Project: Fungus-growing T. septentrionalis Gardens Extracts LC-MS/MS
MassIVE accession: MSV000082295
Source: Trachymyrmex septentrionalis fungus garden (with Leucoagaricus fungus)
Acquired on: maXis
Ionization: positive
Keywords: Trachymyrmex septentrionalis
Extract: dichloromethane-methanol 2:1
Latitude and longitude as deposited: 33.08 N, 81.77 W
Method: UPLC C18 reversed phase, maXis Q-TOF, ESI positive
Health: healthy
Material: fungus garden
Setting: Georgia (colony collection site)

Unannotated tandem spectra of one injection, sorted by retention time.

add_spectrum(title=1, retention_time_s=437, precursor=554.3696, mz_array=[157.1226,179.1110,221.0709,227.1156,232.1425,233.1617,233.1795,255.1569,265.2237,277.2268,282.1517,283.2617,293.1046,308.9457,313.2062,314.1729,331.2119,340.3185,341.3276,361.2625,368.2485,371.2325,379.1482,389.2591,390.2505,447.2927,475.5822,487.3470,497.2978,498.2825,498.3210,505.3322,506.3267,551.0548,551.8629,554.3713], intensity_array=[19,14,17,23,23,12,18,20,12,18,19,23,15,14,20,13,26,46,13,18,12,12,18,62,30,34,12,12,13,12,13,13,11,21,28,999])

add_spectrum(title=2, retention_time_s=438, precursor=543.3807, mz_array=[95.0943,115.0618,115.0760,117.0927,133.0843,157.0889,157.1234,169.1975,175.1098,175.1324,198.1154,206.1429,213.9913,215.1716,229.1183,233.1879,238.1419,240.1750,255.1466,256.2717,309.2292,313.1956,314.1422,331.2102,352.1791,353.2375,367.2682,371.2445,389.2465,425.3024,446.2816,447.2924,448.2922,487.3090,505.3329,506.3369], intensity_array=[140,192,145,457,153,168,288,120,139,273,189,221,148,232,123,323,122,139,154,159,132,708,134,355,117,136,122,185,999,122,140,583,376,120,595,165])

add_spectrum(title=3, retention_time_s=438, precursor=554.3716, mz_array=[117.0903,153.1229,177.1176,181.0800,192.1577,194.1497,204.1144,255.1571,273.1984,279.2327,297.1786,309.1418,331.2098,339.3072,340.3136,341.3332,347.1886,367.2787,371.2405,389.2527,390.2526,411.3430,424.2641,429.2793,447.3004,461.6593,481.2844,489.3451,497.2919,505.3324,545.3586,551.3491,551.8462,552.3510,552.5500,554.3724], intensity_array=[50,17,15,21,14,11,12,13,16,13,13,12,34,11,16,21,18,18,14,84,17,13,15,14,23,12,12,13,37,55,14,18,22,25,15,999])

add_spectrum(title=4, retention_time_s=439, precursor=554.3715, mz_array=[135.0798,191.1262,197.1188,215.1604,220.0703,234.1720,239.1430,273.1829,283.0596,295.1859,295.2670,312.1927,319.1462,327.1436,331.2100,333.2202,340.3209,366.3345,389.2440,390.2627,405.1945,406.1443,408.1944,445.2762,447.2697,472.9780,476.9705,487.3279,497.3381,505.3290,507.1586,524.2441,534.2477,546.3680,551.3753,554.3696], intensity_array=[15,18,16,15,16,17,20,16,23,18,17,32,17,17,20,16,48,29,30,33,17,25,14,15,18,20,14,14,23,29,14,20,16,15,15,999])

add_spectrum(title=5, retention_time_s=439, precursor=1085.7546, mz_array=[117.0893,131.0858,157.1331,195.1194,252.1106,299.2564,300.3023,323.1400,509.3056,531.7002,599.4958,615.0419,623.0714,631.3328,666.4047,666.6396,667.6505,669.1611,679.4203,713.1456,713.3165,727.4771,729.0456,751.9299,781.5437,803.0764,808.8982,831.5277,923.1540,926.6421,937.4240,1065.4517,1079.4476,1080.7947,1082.6592,1085.7557], intensity_array=[40,50,51,35,47,46,26,41,37,45,43,40,51,33,29,59,30,40,30,24,31,23,28,29,31,47,31,24,33,29,42,24,27,25,27,999])

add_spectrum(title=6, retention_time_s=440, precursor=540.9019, mz_array=[99.0845,101.0992,107.0888,117.0928,137.1104,156.1356,164.0365,189.1102,214.0683,218.1516,227.1162,233.1723,234.1742,241.2003,294.1266,299.1195,313.2030,322.0770,326.1718,369.2803,371.2365,387.2339,389.2510,399.1408,429.2848,435.3264,447.2896,456.9746,478.0426,481.2896,482.2909,482.8006,487.3249,505.3375,506.3518,509.9457], intensity_array=[212,189,185,143,276,120,170,130,164,153,156,164,151,135,132,174,198,112,179,132,261,143,999,166,196,122,904,153,114,299,269,154,231,486,114,193])

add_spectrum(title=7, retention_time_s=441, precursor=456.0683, mz_array=[97.0869,109.1041,122.0950,136.0175,140.0523,145.0903,148.0202,149.0237,149.0649,154.0706,163.0257,175.0344,176.0387,179.9945,182.0082,183.0033,191.9916,193.0013,207.0030,208.0023,208.9998,230.0114,241.0773,244.0569,255.0910,256.1029,257.0507,272.0603,274.0601,289.0832,289.1371,290.0845,291.0803,315.2372,372.2264,453.2565], intensity_array=[52,85,75,42,44,49,357,64,65,153,52,47,43,422,104,79,170,133,614,64,73,52,48,42,214,82,49,390,57,999,57,245,62,67,42,55])

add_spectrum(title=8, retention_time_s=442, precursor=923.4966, mz_array=[155.0660,175.1158,189.0485,205.1191,227.0872,288.1446,295.9200,303.1434,310.1788,353.1234,369.8402,374.1909,385.1673,400.8154,401.2081,413.2552,431.1895,479.3122,481.3176,494.2824,502.1213,519.2141,612.7110,639.3984,644.0148,666.6458,674.3720,694.0306,721.5262,793.2604,794.4586,877.7120,896.2645,909.2736,920.4554,923.4916], intensity_array=[10,11,9,8,10,11,10,9,12,10,10,9,9,10,12,8,9,12,10,10,11,8,9,9,28,10,8,10,9,8,8,9,9,8,8,999])

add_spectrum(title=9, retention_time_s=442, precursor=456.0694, mz_array=[135.0441,136.0249,140.0504,145.1076,148.0199,149.1366,154.0658,163.0309,163.1500,167.9973,179.9945,181.0030,182.0103,191.9949,199.1477,201.1392,207.0054,207.0348,208.0131,209.0030,216.0987,219.2103,241.1932,255.0931,255.1546,256.1073,257.0819,272.0636,273.0658,274.0645,289.0842,290.0933,291.0830,312.9916,313.2107,315.2345], intensity_array=[107,91,225,116,205,101,77,119,83,180,240,102,112,258,101,84,917,131,218,122,134,83,107,243,103,158,80,106,99,128,999,119,78,104,99,118])

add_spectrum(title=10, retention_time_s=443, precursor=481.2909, mz_array=[137.1395,138.9110,239.1476,246.1619,248.0269,253.1790,256.1679,267.2069,270.8565,274.1259,275.2064,280.9559,283.0404,285.1252,299.0655,346.0468,352.2625,353.2362,354.1162,355.1626,355.2196,356.2238,357.2250,371.7708,453.3094,479.2551,479.2975,481.2871], intensity_array=[127,76,78,87,83,82,65,80,52,55,88,63,78,77,65,65,28,60,84,75,369,177,66,28,71,102,103,999])

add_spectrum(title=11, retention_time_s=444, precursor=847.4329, mz_array=[167.9799,184.0761,212.0095,217.0903,228.9812,303.0644,305.0506,322.9461,361.1608,376.2060,381.6864,390.8323,392.0464,472.2730,478.3395,482.2755,493.1986,495.2976,502.3293,507.3460,515.0745,515.2705,543.1877,597.2334,609.3817,633.8635,666.3850,686.3959,715.4794,756.9778,785.4785,789.5269,805.5897,832.0123,845.4075,847.4338], intensity_array=[113,229,77,175,116,93,81,175,141,96,116,127,82,101,79,102,85,82,74,99,71,81,74,81,81,74,73,125,113,88,93,81,71,104,121,999])

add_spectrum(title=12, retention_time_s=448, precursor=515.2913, mz_array=[99.0354,127.0495,144.0658,151.0244,167.0676,175.0623,179.1049,185.0975,191.1425,193.1565,195.0607,200.0898,200.1340,201.1458,207.1056,211.0778,238.1513,241.1118,265.1311,290.1747,295.2018,299.2108,306.1347,307.2633,319.1885,328.1798,338.0777,342.2629,347.2624,390.3160,399.3341,403.8137,416.0912,427.2813,481.2285,515.2905], intensity_array=[210,200,139,131,100,137,147,127,106,108,163,135,131,155,127,178,106,100,116,165,102,98,141,125,100,114,166,229,286,120,110,215,151,143,112,999])

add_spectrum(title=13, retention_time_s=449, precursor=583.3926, mz_array=[100.0465,105.0686,117.0972,157.0966,175.1317,211.0949,229.1060,233.1856,277.1859,291.2146,309.2879,310.1895,329.1787,331.2138,338.1973,349.2477,371.2547,371.9258,389.2425,390.2469,415.3282,447.1853,447.2224,447.2934,467.2871,469.2077,490.2186,500.3220,503.3185,505.3150,539.9911,558.0137,563.3741,581.3326,581.3828,583.3900], intensity_array=[32,27,32,21,44,23,23,23,20,20,33,19,19,48,19,26,19,21,57,26,18,18,20,49,31,21,22,26,19,46,22,48,43,21,19,999])

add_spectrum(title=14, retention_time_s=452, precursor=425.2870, mz_array=[105.0616,115.9998,123.0926,124.0213,136.0798,161.0885,165.0865,167.9873,173.0912,175.0317,182.1072,193.1743,197.0806,201.1285,207.0106,214.1764,216.0470,219.0095,227.1797,236.0085,246.9843,259.1595,262.0126,281.1478,300.0585,309.2007,316.0898,330.0751,344.0975,345.2346,353.1877,369.2465,369.2956,397.2288,423.1316,425.2871], intensity_array=[61,57,86,52,67,107,44,49,55,94,41,61,52,77,70,79,49,55,55,54,42,42,115,53,77,45,118,50,73,58,49,52,56,48,70,999])

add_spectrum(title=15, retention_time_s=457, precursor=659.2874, mz_array=[133.9683,153.0629,161.1364,177.1552,185.0846,209.1092,242.1182,254.8214,256.0826,261.1724,262.1707,265.0912,293.1678,306.1550,309.1960,359.1411,360.1024,373.2736,391.1641,393.0122,408.9630,416.2274,435.2033,442.2937,482.3132,557.4031,573.3397,583.2546,583.3026,593.0353,598.3348,599.3763,600.3649,604.3313,657.4610,659.2825], intensity_array=[17,26,26,21,17,19,18,30,16,31,16,22,25,28,24,17,30,29,23,20,32,24,17,28,19,17,18,25,16,26,16,17,16,21,24,999])

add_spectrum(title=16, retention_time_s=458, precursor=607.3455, mz_array=[97.0659,105.0684,109.0710,111.0394,150.1352,167.9904,169.0076,198.1397,206.1958,211.1420,218.1281,239.1486,242.1887,257.1676,288.9448,297.2731,301.2121,340.0663,340.1533,341.1174,379.1756,397.1853,413.2011,435.2006,436.2225,443.2923,474.3075,483.2842,546.2874,548.3514,550.3357,552.3354,554.3301,604.3990,605.2269,607.3477], intensity_array=[46,31,25,27,45,39,34,30,26,25,28,40,26,35,35,29,38,24,27,41,76,37,32,107,25,34,28,25,29,70,25,41,31,35,59,999])

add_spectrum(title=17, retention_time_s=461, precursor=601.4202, mz_array=[102.0971,117.0913,135.0633,165.1664,167.9821,168.1077,175.1314,192.1484,215.1293,233.1747,255.1590,313.1948,331.2014,332.2157,347.2373,350.3000,387.2313,389.2504,390.2571,409.2698,417.2114,430.2985,431.2795,435.2668,447.2965,448.2920,464.2923,484.3355,487.3172,491.2713,503.3329,505.3339,521.3955,543.3854,563.3707,564.3751], intensity_array=[179,519,138,154,140,179,514,179,166,242,220,328,155,186,159,135,171,309,222,411,140,160,160,135,586,345,143,149,341,142,241,999,176,201,487,253])

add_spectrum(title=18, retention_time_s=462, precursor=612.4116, mz_array=[117.0928,125.0779,151.1478,186.1192,222.1710,233.1708,255.1339,283.2632,286.0950,297.2869,302.2055,313.1966,314.2070,315.0692,331.1688,331.2095,336.9482,337.0790,340.2124,368.0337,389.2520,399.0231,413.2311,430.8969,447.2948,448.2889,463.2679,465.3018,483.3403,488.3266,498.3930,504.2941,505.3294,506.3322,558.0309,612.4103], intensity_array=[11,16,17,23,17,25,13,35,13,18,12,52,14,13,12,23,12,16,16,15,14,15,14,15,41,14,14,12,12,12,13,19,26,16,14,999])

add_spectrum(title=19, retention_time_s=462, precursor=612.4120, mz_array=[166.0592,173.0795,175.1461,233.1807,237.1705,239.1462,251.0865,283.2661,284.2652,297.2816,305.2034,313.1948,336.1317,340.2072,364.3149,382.1938,383.2621,389.2716,390.2581,406.3164,407.2363,430.2039,437.2825,446.2515,447.2874,503.3291,504.3104,505.3404,506.3250,547.3655,562.3545,563.3950,571.1763,609.3759,610.3662,612.4140], intensity_array=[14,13,10,22,10,12,13,21,10,15,11,23,9,11,10,12,12,21,23,10,9,12,10,12,39,12,10,23,13,10,11,13,21,10,12,999])

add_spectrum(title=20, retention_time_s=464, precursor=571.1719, mz_array=[99.0526,100.0614,121.1034,128.0989,145.1045,163.1156,181.0869,201.0938,206.0121,234.1507,235.1443,237.1631,253.2922,262.0823,266.1884,273.2640,282.1538,299.2488,301.2712,311.1682,315.2971,317.1965,317.2528,331.2892,333.2423,399.0324,400.0420,404.1833,405.1799,441.1960,551.5215,552.5428,569.4592,569.5276,569.5945,571.1790], intensity_array=[84,108,75,69,80,85,86,99,95,70,83,91,96,74,124,79,89,83,85,74,75,90,128,105,73,209,83,113,108,73,237,84,145,921,77,999])

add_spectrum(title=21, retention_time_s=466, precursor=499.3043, mz_array=[121.0927,125.0469,164.8948,165.9789,168.0044,197.1326,199.9738,213.1717,223.0946,227.1286,234.1131,247.2224,253.1009,259.1778,262.2267,280.1291,303.1581,310.2130,333.1793,333.2202,335.1631,335.2198,336.2064,338.2405,343.2060,357.0337,358.1418,360.2251,387.2198,389.1779,412.2517,442.2918,443.1599,456.2522,499.2997], intensity_array=[26,23,35,29,46,24,49,18,22,28,22,27,25,22,42,19,22,28,16,22,22,103,35,24,27,19,21,34,29,9,15,21,22,12,999])

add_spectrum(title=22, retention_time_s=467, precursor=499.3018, mz_array=[131.0871,135.0112,147.1107,149.0956,167.0883,167.9887,169.0926,181.1170,187.1564,212.0785,221.9996,224.9115,234.1125,236.1290,238.0987,241.1949,243.1240,251.1794,255.2059,258.1354,295.0914,297.1398,299.1921,308.3044,313.1521,321.1954,330.1652,335.2092,344.2332,353.2063,416.1436,429.3097,436.2711,450.1889,497.3116,499.3030], intensity_array=[55,99,80,237,76,176,83,134,95,54,100,84,83,101,80,118,112,94,62,94,129,66,70,60,62,104,59,145,100,126,78,54,55,141,156,999])

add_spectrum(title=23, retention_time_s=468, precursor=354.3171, mz_array=[99.0623,111.0626,127.0931,130.0724,138.1277,138.9093,145.1002,157.1147,191.1382,227.0878,228.2295,229.2344,239.0800,241.1958,242.1989,293.0891,296.2797,310.3144,310.3609,311.3083,313.2982,316.3148,334.2080], intensity_array=[126,374,109,210,107,109,167,112,120,87,513,104,147,999,126,120,80,280,165,184,248,112,100])

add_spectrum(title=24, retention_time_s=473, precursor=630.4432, mz_array=[99.0778,117.0916,157.1006,157.1235,177.1322,205.1925,207.1385,231.1569,233.1727,255.1520,273.1744,313.1964,331.2178,332.2223,353.2404,354.2349,371.2385,389.2508,445.2690,447.2931,447.3984,448.2925,451.3206,503.3116,505.2834,505.3361,506.3354,520.2783,526.3763,545.3663,561.3662,563.3752,612.3230,619.3996,621.4222,622.4241], intensity_array=[197,238,181,185,127,133,140,130,392,436,151,330,366,195,136,125,276,999,160,789,150,210,181,117,153,900,198,246,201,178,247,883,156,200,253,181])

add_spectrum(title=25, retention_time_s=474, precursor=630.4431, mz_array=[115.0738,117.0898,157.1231,167.9759,175.1332,186.1272,233.1710,251.1818,255.1581,271.1526,286.1867,309.2427,313.1989,314.2053,320.2348,331.2096,331.2725,350.1593,387.2465,389.1773,389.2481,390.2581,429.2801,445.2718,447.2954,448.2946,449.2853,503.3093,505.3352,506.3382,507.3356,561.3541,563.3653,564.3885,621.4222,622.4169], intensity_array=[210,999,194,88,846,131,539,114,182,97,81,84,103,141,91,290,94,94,85,97,828,153,257,158,808,320,101,195,576,206,82,131,381,135,348,110])

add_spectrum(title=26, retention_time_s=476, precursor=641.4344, mz_array=[105.0692,117.0901,117.1012,171.0185,176.1319,177.1148,185.9593,233.1743,240.1412,299.2807,301.9041,310.3108,313.1975,321.1032,331.2073,332.2930,336.3370,337.1264,339.1384,369.3509,373.1116,388.2436,390.2718,391.3128,392.2538,415.1121,445.2872,447.2894,471.1829,475.2233,480.2603,503.3230,507.3324,561.4147,602.3303,641.4338], intensity_array=[15,25,30,17,12,15,12,15,14,14,12,12,27,14,14,46,16,16,12,16,14,14,13,19,12,12,12,48,14,13,16,24,13,13,14,999])

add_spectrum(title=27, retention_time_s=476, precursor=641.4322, mz_array=[121.0122,157.0990,157.1228,175.1320,176.1349,186.1306,215.1466,233.1699,271.1477,305.1418,306.1475,311.2354,313.1939,315.1799,327.0302,333.2183,333.2602,337.1925,370.2623,383.0848,447.2865,448.2881,450.2724,491.2372,503.3171,505.3337,523.4846,546.3711,558.0111,564.3846,576.2639,582.2759,621.5445,622.4327,638.3699,641.4333], intensity_array=[17,34,17,20,33,23,56,31,22,22,20,15,19,15,21,20,21,26,27,25,44,18,15,19,32,26,23,14,17,31,15,22,17,45,20,999])

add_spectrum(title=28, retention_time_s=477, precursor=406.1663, mz_array=[109.0875,141.0689,155.0597,155.0842,156.0865,163.0158,167.9927,168.0347,168.0687,169.0001,169.0986,173.0425,181.9933,183.1130,197.1293,201.1598,221.0894,222.9570,224.1448,227.1810,239.1778,240.1419,263.1801,271.2010,275.2284,297.1433,309.0876,360.2190,360.3212,360.8188,388.3571,404.2601], intensity_array=[86,82,53,465,100,64,999,68,26,108,63,40,62,238,80,33,57,35,48,89,927,73,50,59,56,41,24,60,40,26,54,48])

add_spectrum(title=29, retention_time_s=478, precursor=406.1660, mz_array=[155.0849,156.0863,161.9230,167.9937,168.9882,169.0946,169.9881,170.9914,181.1030,183.1150,196.1379,197.1300,207.0035,211.1374,224.1451,228.8800,232.1306,239.1765,240.1808,263.2766,275.1187,286.2049,295.1583,326.2235,339.2186,358.1635,363.0541,388.3646,406.1659], intensity_array=[999,208,27,723,56,49,88,96,75,274,43,69,74,105,111,90,66,660,200,29,33,91,130,73,62,42,88,65,58])

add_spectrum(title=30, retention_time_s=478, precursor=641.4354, mz_array=[124.0851,133.1441,201.1332,220.1828,247.1072,269.1858,279.2292,282.1938,290.1781,291.1375,293.1986,298.1608,309.2762,330.2538,334.2775,348.1437,370.3162,406.3453,409.3406,419.3568,447.2772,448.2808,472.2169,472.2828,473.2702,487.3193,505.3421,509.2356,526.7159,541.2491,580.3861,634.4136,639.0901,641.4346], intensity_array=[66,27,113,61,32,47,33,35,75,46,47,28,47,72,32,48,50,47,30,31,61,66,39,50,53,34,59,42,31,29,47,80,45,999])

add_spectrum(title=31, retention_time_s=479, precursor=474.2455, mz_array=[131.0832,145.0960,152.0166,152.9989,153.0406,163.1246,173.1344,182.0589,191.1432,191.2467,192.1492,223.1146,224.0927,225.1343,246.9856,254.1609,288.2244,291.0833,296.1604,309.2169,309.2788,315.2423,324.1363,325.1353,375.2562,385.8196,412.1776,418.1874,418.2900,419.1834,420.1802,440.3177,471.2891,472.3291,472.3796,474.2464], intensity_array=[54,88,207,42,47,43,159,53,999,51,170,34,30,34,51,36,44,25,37,62,30,31,34,33,24,35,31,542,39,129,39,35,37,27,28,526])

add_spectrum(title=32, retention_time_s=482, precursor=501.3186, mz_array=[139.0437,159.0804,167.9911,176.0482,179.0717,180.0805,187.0773,203.1341,208.1212,219.1750,227.1049,234.0961,248.1432,249.7961,286.8121,313.2064,315.2177,339.0700,339.2324,340.2385,366.2387,383.2169,386.3189,412.1611,425.3230,442.2950,457.2626,480.2060,481.2089,485.1961,490.9435,498.2101,499.2142,499.2845,501.3181], intensity_array=[18,30,106,35,37,46,35,38,49,37,32,24,33,15,35,34,40,18,142,32,39,43,15,33,25,40,22,50,32,30,37,22,31,34,999])

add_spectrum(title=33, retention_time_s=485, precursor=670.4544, mz_array=[99.0820,117.0909,151.0352,173.0212,176.1364,177.1126,181.0005,186.1204,233.1811,273.1875,291.0376,293.1005,300.2990,309.1502,313.2774,331.2052,337.2703,337.3464,372.2466,389.2653,392.2586,420.2790,447.2974,448.3055,502.3231,505.2542,505.3299,563.3773,564.3907,575.4994,576.4857,621.4293,622.0319,623.0310,663.5399,670.4550], intensity_array=[20,50,17,16,17,14,20,18,19,19,21,17,18,17,14,15,15,14,21,27,18,14,22,32,15,19,26,37,20,26,24,41,60,23,19,999])

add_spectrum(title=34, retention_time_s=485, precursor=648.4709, mz_array=[99.0803,108.0867,115.0767,117.0913,137.1023,157.1122,175.1341,176.1337,182.0879,185.0876,193.1436,217.1754,227.1254,231.1647,233.1759,292.2264,311.2305,324.1064,324.2718,325.3772,333.1913,333.2471,347.2502,367.2869,374.2354,425.3164,429.9965,437.2149,453.3071,465.3509,473.2910,568.4319,569.4219,590.3957,591.4182,646.4312], intensity_array=[279,363,523,999,172,279,746,320,202,177,248,169,169,158,858,165,186,184,131,177,152,179,174,257,158,188,158,155,181,214,140,169,169,887,214,692])

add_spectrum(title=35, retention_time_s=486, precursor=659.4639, mz_array=[115.0752,117.0946,118.0915,157.1045,157.1226,175.1305,176.1373,204.1336,206.1443,231.1346,233.1792,234.1794,255.1591,311.1443,313.1996,331.2083,332.2020,389.2487,389.4069,390.2519,391.2499,447.2897,448.2993,487.3225,503.3145,505.3356,506.3351,507.3458,545.2159,563.3740,564.4634,603.3976,619.3712,620.4178,621.4254,657.4368], intensity_array=[158,278,95,141,199,602,144,75,78,74,455,112,153,83,252,368,110,609,79,175,133,999,197,149,139,741,112,99,81,503,80,105,77,97,454,90])

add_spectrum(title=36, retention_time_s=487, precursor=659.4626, mz_array=[115.0742,123.1150,135.0803,157.1038,157.1239,175.1304,177.1166,186.1237,233.1703,239.0766,242.8548,256.1661,312.1310,331.2096,336.1754,341.6934,343.2115,385.3011,388.2429,389.2523,390.2517,391.2666,397.2846,429.2901,446.2783,447.2886,448.2896,462.2194,488.3269,494.3943,505.3390,561.3544,563.3784,563.4744,564.3771,621.4144], intensity_array=[155,181,221,201,362,585,201,372,275,155,149,157,155,398,263,165,633,159,151,800,213,197,151,209,165,999,394,163,299,167,203,159,531,173,199,655])

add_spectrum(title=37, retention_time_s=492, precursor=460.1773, mz_array=[146.1009,148.0824,159.0831,160.0802,161.0825,165.1252,175.0107,181.0608,189.1258,190.0790,190.1277,195.1125,196.0840,200.1196,207.0830,208.0247,208.0949,209.0963,210.0307,237.1265,237.1701,238.1280,238.1602,238.1875,269.0979,293.1893,300.0455,304.3146,356.1116,363.3438,404.1123,405.1168,406.0616,406.1170,458.2704,460.1750], intensity_array=[42,31,47,30,30,36,39,56,360,42,65,39,32,42,41,38,29,36,34,999,45,147,50,30,41,31,52,38,39,31,487,79,32,81,34,108])

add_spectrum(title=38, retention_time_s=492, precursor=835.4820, mz_array=[227.9197,235.0878,245.9284,248.1124,306.1371,319.1198,326.2792,355.2897,392.2662,401.2555,424.2972,429.0591,433.1896,464.0900,486.1621,490.1495,505.1294,546.1857,573.5003,575.4988,576.5021,577.5226,586.4987,592.3581,593.3209,645.3823,663.3486,678.3279,700.4727,715.4959,723.7164,745.3842,772.4832,802.4156,832.5467,835.4808], intensity_array=[62,45,56,59,53,59,47,47,44,50,46,45,75,46,50,64,59,58,48,125,132,64,43,70,46,45,57,59,45,61,54,52,60,59,50,999])

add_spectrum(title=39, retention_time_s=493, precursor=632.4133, mz_array=[151.0374,151.0707,169.0519,190.0002,211.0963,216.1428,235.1332,236.0844,240.1452,244.1449,252.0943,262.1438,263.1503,266.9921,267.1362,278.1331,280.1614,281.1576,288.1279,293.1750,294.1743,308.1531,309.1506,344.1822,392.2440,433.2542,457.3056,460.2726,461.2701,520.2950,522.2819,572.3932,573.3935,573.4318,630.4031,632.4099], intensity_array=[52,42,75,42,126,52,45,39,40,56,39,81,42,39,59,41,49,39,94,165,99,166,48,42,45,43,42,137,49,129,41,200,55,43,130,999])

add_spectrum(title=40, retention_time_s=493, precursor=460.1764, mz_array=[134.1129,141.0524,145.0878,148.0854,161.1319,174.0033,189.1278,195.0798,208.0447,219.1099,224.1133,236.1484,237.1294,238.1369,262.8766,268.0760,273.0814,277.1825,290.0892,308.2253,345.1018,351.1737,363.3474,384.2531,404.1162,405.1032,406.1191,412.2145,458.3245,458.3692], intensity_array=[205,118,171,211,132,242,999,134,112,189,142,169,918,256,104,61,61,85,81,114,126,227,175,97,430,106,106,106,110,154])
